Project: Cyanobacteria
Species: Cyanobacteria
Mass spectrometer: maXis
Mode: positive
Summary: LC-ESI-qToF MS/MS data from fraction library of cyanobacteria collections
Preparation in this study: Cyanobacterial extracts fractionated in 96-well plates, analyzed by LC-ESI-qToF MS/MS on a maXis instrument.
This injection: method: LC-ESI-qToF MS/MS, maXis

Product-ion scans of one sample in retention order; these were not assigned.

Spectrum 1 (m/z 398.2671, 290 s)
strong (>30%): 398.2643
medium (5-30%): 331.1858 259.1239 167.0704 323.2088 221.0027 173.0500 344.7528 116.0558 236.1388 325.7112 289.1378 281.1371 303.1772 319.1747 195.0984 215.0869 356.1797 129.9724 145.0577 328.1366 354.1788 396.2750 228.1547 121.0614 245.1100 257.1063 325.0398 240.1006 371.2208 165.1236 176.9969 211.0604 277.1370 217.0822 247.1311

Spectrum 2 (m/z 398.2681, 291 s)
strong (>30%): 398.2647
medium (5-30%): 332.1935 331.1769 328.2193 355.1925 121.0657 258.1156 322.6936 358.6742 355.3536 322.7186 324.7060 95.0494 166.0608 201.0871 249.1647 299.1670 341.2068 295.2110 296.2926 145.0265 345.1629 321.1581 383.2125 149.0956 229.1116 291.1490 314.1913 203.1441 275.1755 165.0442 239.1361 154.0796 338.9862 245.1504 259.0795

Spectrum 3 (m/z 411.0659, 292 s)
strong (>30%): 411.0629 257.9497 409.0660 255.9519
medium (5-30%): 185.9936 259.9485 109.1016 183.9982 258.9441 274.9769 272.9792 257.1095 117.0692 211.0657 276.9703 308.1614 132.9742 275.9793 181.0505 307.1544 134.9706 311.2340 131.0858 325.1731 239.0974 409.2639 185.1378 220.9643 185.0089 316.2030 74.0004 93.0768 260.1855 132.9480 143.0798 187.9894

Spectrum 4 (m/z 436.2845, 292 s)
strong (>30%): 436.2793
medium (5-30%): 399.0649 433.1402 434.0556 397.0653 168.0408 434.2824 353.0952 75.8749 404.2258 433.0514 370.2148 224.0667 289.1490 228.1457 182.0689 292.2097 302.6819 399.2719 323.1480 338.1332 288.1457 240.1006 330.6905 96.0865 116.0556 178.0970 260.0699 434.2067 106.0723 197.1694 203.1499 232.9597 283.9976 358.1469 397.0956

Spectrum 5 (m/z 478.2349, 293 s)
strong (>30%): 478.2340
medium (5-30%): 476.3459 250.1806 322.7036
weak (<5%): 363.2658 251.1824 323.2057 211.0577 222.1838 252.1870 364.2685 196.1313 436.0075 404.1828 195.1014 351.1385 345.1487 339.2030 340.2595 395.2182 95.0864 201.0789 272.9420 289.0883 227.1190 258.1863 400.2034 289.1729 340.0723 372.2362 438.6963 457.1872 270.9662 436.1696 440.1231 476.4377

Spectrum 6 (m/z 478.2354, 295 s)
strong (>30%): 478.2343
medium (5-30%): 250.1788 476.3486
weak (<5%): 251.1836 322.7080 363.2605 196.1332 364.2672 331.2014 315.1274 181.0982 309.2059 323.2057 441.0423 405.1798 255.1732 442.2762 476.4107 185.1028 238.0943 250.1212 397.0722 403.4590 323.7095 174.1595 293.1021 343.1292 247.0742 386.1353 471.7144 476.2277 316.2272 323.1270 366.2797 412.3139 222.1848

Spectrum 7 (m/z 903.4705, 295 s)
strong (>30%): 903.4681 839.4669 840.4762
medium (5-30%): 331.1889 313.1714 307.1601 325.1683 478.2390 841.4719 628.4402 617.3931 373.1180 524.3326 842.4838 493.2921 188.0797 363.1781 501.2675 771.3831 866.5588 217.0883 309.1639 356.2140 428.2751 494.2740 537.2676 578.3817 243.0911 621.3802 889.4458 615.3493 618.4084 840.6562 841.5723 315.1663 466.2063

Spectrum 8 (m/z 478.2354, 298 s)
strong (>30%): 478.2327
weak (<5%): 476.3435 250.1790 363.2735 325.1638 251.1858 389.1637 350.1691 476.2836 289.0948 185.1242 326.0955 211.0343 399.0968 323.2079 229.0695 323.1300 323.6884 420.9866 154.0302 197.0799 435.9654 356.6643 93.0671 166.0019 372.0878 406.1413 305.0374 359.2248 455.2312 455.9874 309.2089 322.7044 376.2533 197.1386 300.2352

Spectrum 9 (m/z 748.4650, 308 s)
strong (>30%): 748.4619 502.3252
medium (5-30%): 503.3243 569.3667 587.3710 328.1433 359.2298 435.0968 105.0681 251.1950 664.1495 596.7360 746.4451 316.9098 457.3215 483.3558 228.9066 405.1427 183.9911 204.7669 302.1865 455.2350 477.3406 290.2461 417.2214 456.3056 498.2965 570.9517 335.2368 385.2397 525.3690 235.1821 354.2437 436.2434 744.7797 201.0784

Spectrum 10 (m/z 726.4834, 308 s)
strong (>30%): 250.1792 363.2623 547.3912
medium (5-30%): 251.1847 222.1844 364.2639 413.2597 265.1497 723.4692 659.8992 724.4758 641.3649 175.0900 548.9263 339.1765 180.1055 181.1085 199.1162 627.3646 134.0908 458.8004 664.8267 685.8455 128.9509 190.0907 256.8794 281.1067 661.7359 192.1322 396.2071 339.1106 399.0725 517.1418 587.2063 631.8591 666.9529

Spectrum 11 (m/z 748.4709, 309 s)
strong (>30%): 748.4665 502.3270
medium (5-30%): 587.3765 503.3249 726.7491 746.4141 181.1005 359.1830 359.2132 651.3584 572.3937 391.1841 693.8854 317.2891 363.2696 301.1772 403.3301 372.2027 386.2517 421.0352 179.0733 683.1901 739.4503 243.0793 395.1541 435.1924 563.2029 262.9437 361.2248 714.4345 745.4209 226.9446 349.2049 354.2440 653.7072 417.1686

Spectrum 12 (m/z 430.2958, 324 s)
strong (>30%): 430.2926
medium (5-30%): 355.2256 152.0699 293.2083 295.1994 168.1022 356.2272 205.1217 135.0791 147.0821 131.0867 212.1240 151.0766 321.2263 186.1123 427.9448 225.1612 428.2269 166.0659 169.1121 200.1194 296.2069 117.0683 352.2689 254.1743 197.0882 241.1593 301.9930 153.0930 161.0973 298.2108 305.1138 354.2065 129.0821 143.0892 373.1848

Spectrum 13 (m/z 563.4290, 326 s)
strong (>30%): 293.2065
medium (5-30%): 294.2124 226.9505 250.1757 367.0984 133.0971 293.1322 301.1704 271.0608 363.1660 153.0757 313.1866 433.0860 295.2096 365.1371 448.2683 453.0934 292.1653 345.2368 288.9323 289.1829 293.8584 539.9918 542.1213 293.2726 291.1577 356.3899 433.2393 158.9648 177.1159 182.1466 234.9748 449.1199 545.0865 208.0956 488.8719

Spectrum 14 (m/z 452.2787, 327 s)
strong (>30%): 234.1090 452.2777 434.2616
medium (5-30%): 235.1122 152.0557 417.2652 450.2602 435.2677 236.1143 344.2195 433.8447 182.0957 151.0462 270.1018 445.1978 194.0752 206.0642 238.0918 269.1378 405.2447 210.1535 233.0987 404.2287 167.0627 185.0512 372.1930 273.0866 359.2439 137.9908 249.8377 300.1871 371.1480 179.0963 218.1127 268.1754 312.0644

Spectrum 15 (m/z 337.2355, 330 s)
strong (>30%): 337.2324
medium (5-30%): 335.2162 335.1770 145.0601 289.1852 264.2040 186.9511 302.0934 240.8968 278.2114 280.0902 283.0625 271.1625 144.0980 200.1540 237.1368 144.0097 279.1511 233.1449 248.9230 303.2221 161.0544 220.1100 278.8857 335.3027 215.1628 217.1672 133.1017 291.1932 258.2772 272.1630 333.9229 109.1027 227.1397 295.1906 165.0928

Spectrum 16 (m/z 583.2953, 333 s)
strong (>30%): 583.2915
medium (5-30%): 581.3690 418.1768 317.9137 194.0546 362.1089 497.2617 542.8078 138.9909 402.9630 135.0029 580.2540 352.2393 449.1919 542.2747 559.7562 346.1474 485.2091 419.1960 496.9007 509.2569 466.2230 561.3771 105.0682 244.1513 357.3000 543.1370 565.2979 171.0607 346.2844 365.2287 453.2473 253.0599 338.9608 361.0643 224.1531

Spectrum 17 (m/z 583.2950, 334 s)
strong (>30%): 583.2936
weak (<5%): 195.1153 342.1712 403.9147 522.2745 218.9161 500.6616 224.1086 465.9140 551.3690 581.3664 154.0428 471.8310 169.1194 479.8409 581.2224 415.1273 455.2700 309.1848 258.2887 275.1957 360.1302 519.6897 580.2881 227.0920 370.1635 226.9482 244.1515 523.2447 544.9619 326.1067 458.9507 540.1915 378.9998 240.9249 521.9198

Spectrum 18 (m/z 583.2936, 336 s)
strong (>30%): 583.2926
medium (5-30%): 322.1545 580.3458 310.2040 268.1398 307.1584 244.1546 514.6929 521.1290 580.2451 564.2390 325.1335 353.1890 374.9655 418.1765 255.9527 281.1007 363.0605 379.0347 461.2091 513.3708 397.1475 361.1479 409.1677 441.3181 247.1336 413.2115 173.0790 257.1098 307.0921 321.1693 452.2938 464.1330 581.3126 364.1535 458.9678

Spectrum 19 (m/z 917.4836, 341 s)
strong (>30%): 917.4733 320.0890 532.0848 435.1761 623.6568 640.4032 560.0997 505.1151 894.4313 664.9146 853.4892 177.0338 672.9240 838.7902 274.1860 322.1469 476.8846 803.9354 848.4613 854.5187 377.2113 793.7314 863.4140 188.1149 421.2234 457.9401 105.0641 851.7574 173.0211 494.2422 504.1539 750.3362 886.4434 913.4085 677.9843 789.9763

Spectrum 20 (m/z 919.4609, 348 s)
strong (>30%): 919.4551 677.9691 252.0727 617.2612 203.1440 359.1717 670.1487 598.1712 865.8244 641.2491 293.1968 829.3688 323.2156 413.9756 664.0573 788.3850 530.2542 327.9343 402.2397 829.6840 867.5060 623.8353

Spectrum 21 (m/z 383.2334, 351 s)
strong (>30%): 383.2310
medium (5-30%): 380.2614 341.6958 134.0973 192.0964 326.7137 287.0812 316.1911 338.1805 225.1403 117.0699 215.1802 233.1174 297.6782 341.9129 206.0877 327.1996 330.1800 151.1488 169.0983 277.1831 377.2459 288.7563 305.0581 319.1957 381.2647 95.0843 285.1354 180.9693 301.1772 320.1672 185.0943 369.2330 163.1448 273.1718 242.1091

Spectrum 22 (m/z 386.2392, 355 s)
strong (>30%): 383.7341 383.2341
medium (5-30%): 384.2392 386.2426 331.7009 361.0680 149.0665 112.1083 247.1614 344.2873 258.1275 136.0826 291.1661 224.1977 234.0971 214.0723 300.1593 316.1701 384.7323 96.0436 204.1211 343.9660 229.0303 299.0914 235.1077 299.6768 341.6960 366.2563 213.0253 317.2007 326.7068 168.0885 173.0212 252.9332 283.1596 347.2628

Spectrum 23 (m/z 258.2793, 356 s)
strong (>30%): 258.2782
medium (5-30%): 256.3032 127.0730 132.9984 216.2062 190.1595 185.9971 185.1133 256.2665 155.0025 183.9967 240.1621 181.0497 193.1545 246.2860 240.1961 145.1176 241.2150 218.9953 239.1420

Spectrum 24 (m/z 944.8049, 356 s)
strong (>30%): 482.8973 484.8936 480.8983 486.8911
medium (5-30%): 446.9198 410.9435 483.8997 448.9161 408.9455 485.8978 444.9227 412.9418 481.9012
weak (<5%): 450.9124 255.9529 257.9489 488.8871 317.0058 445.9266 315.0105 352.9823 409.9473 487.8922 219.9735 388.9600 413.9457 259.9500 354.9823 203.1545 411.9463 183.9971 449.9217 295.9673

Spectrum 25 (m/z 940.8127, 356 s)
strong (>30%): 482.8970 484.8932 480.9010
medium (5-30%): 446.9202 408.9452 448.9161 410.9423 444.9206 481.9027 486.8911 483.8985 485.8925 412.9391 183.9984
weak (<5%): 447.9229 255.9514 257.9471 386.9658 219.9715 315.0139 409.9493 223.0046 352.9830 388.9581 411.9424 413.9481 317.0076 350.9879 449.9165 351.9902

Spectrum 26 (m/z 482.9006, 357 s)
strong (>30%): 482.8965 446.9178 480.8997 444.9211 448.9196 410.9428 408.9460 183.9964
medium (5-30%): 412.9399 257.9467 447.9268 481.2587 315.0136 352.9858 409.9539 255.9476 258.9854 386.9605 185.9946 450.9165 296.9608 411.9552 260.9865 281.9382 449.9350 316.0150 294.9601 221.9728 407.1442 241.0201 276.9411 134.9749 355.9727 138.0373 251.0089 338.8885

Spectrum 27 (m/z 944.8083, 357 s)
strong (>30%): 482.8975 484.8938 486.8901 480.8990
medium (5-30%): 483.8993 446.9196 410.9431 485.8967 448.9165 408.9456 444.9225 412.9399 481.9014
weak (<5%): 488.8875 450.9109 487.8925 447.9215 183.9980 315.0085 255.9520 388.9634 411.9419 352.9843 409.9462 257.9446

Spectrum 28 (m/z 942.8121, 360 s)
strong (>30%): 482.8979 484.8954 480.9009
medium (5-30%): 486.8923 483.8999 446.9186 410.9431 485.8963 481.9026 444.9229 448.9173 408.9467
weak (<5%): 412.9398 488.8862 450.9141 257.9480 487.8951

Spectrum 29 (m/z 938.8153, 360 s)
strong (>30%): 482.8970 480.8993 484.8943
medium (5-30%): 444.9229 446.9195 408.9470 410.9438 483.9021 448.9138 481.9020 315.0120 350.9882
weak (<5%): 486.8954 255.9516 352.9869 219.9731 317.0061 386.9551 183.9953 485.8943 412.9405

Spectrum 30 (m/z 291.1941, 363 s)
strong (>30%): 291.1917
medium (5-30%): 160.1333 273.2165 289.1237 253.9596 208.0897 98.0945 137.1339 144.1027 168.0363 277.0572 170.1715 220.9374 161.1355 140.9156 177.0258
weak (<5%): 142.1337 207.1348 103.0420 186.9836 214.1159 117.0785 289.3112 223.1320 246.9454 261.9732

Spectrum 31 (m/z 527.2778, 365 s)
strong (>30%): 527.2756
medium (5-30%): 525.3008 278.1317 199.0901 431.0465 275.1062 200.1568 448.9321 287.1488 219.1248 229.1146 243.1197 410.8555 272.8069 138.0515 105.0702 199.1444 446.9293 170.0314 388.8967 417.1526 484.8896 524.3224 291.2036 321.1438 500.7543 213.0746 397.3015 484.8494 482.9105 183.9993 357.1982 259.1270 365.1334 486.8958 293.2310

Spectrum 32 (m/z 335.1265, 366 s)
strong (>30%): 335.1240
medium (5-30%): 333.2006 333.2361 262.9505 221.0324 185.0024 258.8613
weak (<5%): 148.0550 192.1077

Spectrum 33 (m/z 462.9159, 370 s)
strong (>30%): 460.9135 462.9132 257.9460 183.9978
medium (5-30%): 255.9512 259.9433 274.9747 256.9532 424.9349 132.9736 185.0011 426.9402 124.9771 272.9715 422.9334 185.9960 461.1737 258.9505 422.9811 461.2744 219.9734 186.9944 323.7094 437.9534 272.0871 134.9759 273.9884 417.7051 215.0428 122.9769 203.0190 348.8662 416.8960 302.9653 307.1714 409.2631

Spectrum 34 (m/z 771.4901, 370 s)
strong (>30%): 771.4824 309.2007 310.2066
medium (5-30%): 235.1348 313.2744 566.9069 351.1003 481.8472 483.3512 236.1322 422.2651 266.9801 294.9338 421.1861 607.8918 219.0981 353.2216 563.8640 653.3353 500.9229 613.9917 703.3644 362.2408 423.2185 767.5319 226.9474 392.2277 424.8866 464.1316 630.8036 121.0612 315.0063 446.9203 512.2921 244.1353 254.0894

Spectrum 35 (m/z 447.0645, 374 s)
strong (>30%): 447.0605 409.0872 445.0660 411.0822
medium (5-30%): 412.0797 410.0862 183.9980 413.0755 351.1327 188.1010 381.2301 359.1603 166.0175 223.0873 303.9362 386.9638 187.0516 206.0476 216.0480 271.1753 409.1586 445.1971 139.0540 402.2236 405.6837 409.0177 173.0812 195.0954 232.1308 378.2747 404.2219 444.7186 273.0730 444.3073 169.0206 191.0688

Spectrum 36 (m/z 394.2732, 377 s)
strong (>30%): 394.2712
weak (<5%): 149.0252 319.2225 332.1649 391.3458 315.9153 206.0507 335.2116 304.2210 263.1375 110.9775 189.0879 253.9502 214.0869 139.1081 303.2402 190.0936 249.1442 147.1216 199.0293 204.8354 245.1099 291.1830 257.1040 315.1978 329.2478 129.0505 151.1146 352.1622 297.9634 357.2810 167.0060 307.2556 392.7171 212.9323 348.3985

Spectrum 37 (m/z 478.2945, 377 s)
strong (>30%): 478.2917
medium (5-30%): 91.0563 219.0159 475.3571 233.1297 276.1305 164.1072 195.1206 412.0062 167.0266 357.1493 401.1510
weak (<5%): 395.2375 146.0974 153.1176 262.1345 317.2042 369.2370 429.8203 178.1186 322.2290 338.1989 435.2675 257.1062 412.2567 298.8780 318.8653 437.1796 417.8521 475.8074 396.2784

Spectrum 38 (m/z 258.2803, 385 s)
strong (>30%): 258.2792
medium (5-30%): 256.2993 239.1483 175.1586 240.2700 160.1362 147.1143 112.0366 203.1156 256.2738 110.1090 181.0710
weak (<5%): 133.0833 219.9623 98.9717 187.0544 201.1237 213.1552 233.1113 172.1190 206.1220 207.1892 225.2030 236.0804 240.1404 170.9747 178.0627 189.1664 243.1693 212.0763 113.0564 227.0885 129.9904 218.9186

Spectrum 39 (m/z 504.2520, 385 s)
strong (>30%): 504.2448
medium (5-30%): 502.3097 381.1740 359.2086 485.3426 142.0586 98.0354 243.1276 122.0751 294.8828 175.0480 222.0779 426.2213 486.3609 112.0535 230.1127 369.1718 161.0921 265.2304 273.2803 458.2594 465.8100 171.0944 382.9809 415.2563 433.1605 177.1106 171.0550 460.9389 170.0884 228.9518 433.1978 123.0689 203.1043 105.0661 209.1188

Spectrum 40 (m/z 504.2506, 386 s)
strong (>30%): 504.2470
medium (5-30%): 381.2003 485.3484 452.9959 475.0479 433.2600 247.1989 471.0481 349.0898 452.1280 486.3557 502.3766 444.2136 305.2424 106.0722 201.0983 359.2102 243.1147 287.1454 460.9550 464.9499 119.0725 165.1004 215.0839 244.1200 441.1711 462.1961 378.7474 111.0361 433.2227 276.1569 426.4557 127.0416 256.8382 442.2084 166.1249
